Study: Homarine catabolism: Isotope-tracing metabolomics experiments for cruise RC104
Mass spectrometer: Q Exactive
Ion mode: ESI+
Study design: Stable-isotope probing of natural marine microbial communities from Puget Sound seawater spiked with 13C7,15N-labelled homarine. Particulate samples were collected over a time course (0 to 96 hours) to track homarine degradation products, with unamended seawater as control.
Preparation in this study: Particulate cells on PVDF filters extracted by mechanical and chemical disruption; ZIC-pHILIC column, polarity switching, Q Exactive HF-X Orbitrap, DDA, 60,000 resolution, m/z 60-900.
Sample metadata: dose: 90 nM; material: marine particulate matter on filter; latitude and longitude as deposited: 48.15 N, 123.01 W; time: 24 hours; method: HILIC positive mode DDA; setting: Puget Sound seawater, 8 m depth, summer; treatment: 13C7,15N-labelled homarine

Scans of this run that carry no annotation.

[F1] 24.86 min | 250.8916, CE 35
strong (>30%): 144.927
medium (5-30%): 128.954

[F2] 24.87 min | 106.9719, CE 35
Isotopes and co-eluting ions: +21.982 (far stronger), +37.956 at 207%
strong (>30%): 75.007 56.951 73.905 101.141

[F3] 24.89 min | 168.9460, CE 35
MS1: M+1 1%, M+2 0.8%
strong (>30%): 128.954

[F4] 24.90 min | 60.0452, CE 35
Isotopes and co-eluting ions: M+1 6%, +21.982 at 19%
strong (>30%): 60.045

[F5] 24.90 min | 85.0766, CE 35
strong (>30%): 85.077
medium (5-30%): 58.066 68.050
weak (<5%): 54.077

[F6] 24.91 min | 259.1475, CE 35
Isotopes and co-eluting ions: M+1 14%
strong (>30%): 128.954
medium (5-30%): 215.987
weak (<5%): 215.974 144.928

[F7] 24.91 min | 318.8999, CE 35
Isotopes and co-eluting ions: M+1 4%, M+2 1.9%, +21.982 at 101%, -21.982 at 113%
strong (>30%): 128.954
medium (5-30%): 274.910
weak (<5%): 234.918 215.670

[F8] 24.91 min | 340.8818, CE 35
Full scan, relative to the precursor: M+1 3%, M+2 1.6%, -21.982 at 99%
strong (>30%): 128.954
medium (5-30%): 340.882 234.918

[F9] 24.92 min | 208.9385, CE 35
strong (>30%): 128.954

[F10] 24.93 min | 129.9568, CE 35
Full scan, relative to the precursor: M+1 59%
strong (>30%): 129.957
medium (5-30%): 62.983
weak (<5%): 102.029 58.049 68.010 102.107

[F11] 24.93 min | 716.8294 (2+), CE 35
strong (>30%): 486.839 128.954 446.847
medium (5-30%): 499.829 870.704 340.882 888.715 504.850
weak (<5%): 464.858 358.893 764.740

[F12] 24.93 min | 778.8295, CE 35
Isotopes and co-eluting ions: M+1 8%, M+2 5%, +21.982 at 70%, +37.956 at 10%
strong (>30%): 486.839 128.954 446.847
medium (5-30%): 340.882 504.850
weak (<5%): 464.858 358.892

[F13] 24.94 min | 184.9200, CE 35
strong (>30%): 144.928
medium (5-30%): 128.954

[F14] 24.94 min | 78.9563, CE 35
strong (>30%): 78.956
medium (5-30%): 63.999
weak (<5%): 55.994 60.336 60.271 53.902 58.097 55.937 62.685 68.299 50.076 62.644 55.890 60.274 53.872 57.994

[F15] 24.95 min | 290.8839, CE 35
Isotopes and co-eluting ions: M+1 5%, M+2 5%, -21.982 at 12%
strong (>30%): 144.927
medium (5-30%): 128.954 290.884
weak (<5%): 250.892

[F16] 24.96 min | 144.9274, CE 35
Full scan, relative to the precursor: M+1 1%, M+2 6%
strong (>30%): 144.928
weak (<5%): 62.901 128.038 71.084 53.076 56.075

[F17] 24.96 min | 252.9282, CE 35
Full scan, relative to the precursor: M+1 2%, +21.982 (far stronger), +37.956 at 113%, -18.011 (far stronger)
strong (>30%): 128.954
medium (5-30%): 146.926 234.918
weak (<5%): 213.934 144.928

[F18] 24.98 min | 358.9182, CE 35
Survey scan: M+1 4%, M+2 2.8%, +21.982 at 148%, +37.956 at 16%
strong (>30%): 128.954
medium (5-30%): 340.882 146.926 234.918
weak (<5%): 144.928

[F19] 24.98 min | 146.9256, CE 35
strong (>30%): 146.926
weak (<5%): 123.964 136.091 60.960

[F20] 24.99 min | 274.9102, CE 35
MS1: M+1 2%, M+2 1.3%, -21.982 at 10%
strong (>30%): 128.954
medium (5-30%): 274.910 234.918

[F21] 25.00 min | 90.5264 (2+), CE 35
strong (>30%): 72.082 56.966
medium (5-30%): 76.516 67.511 79.018 88.024 60.045 73.085 72.045
weak (<5%): 70.093 104.229 70.066 64.497 104.084 73.106 56.890 73.092 73.151 81.675 115.273 99.040 51.067
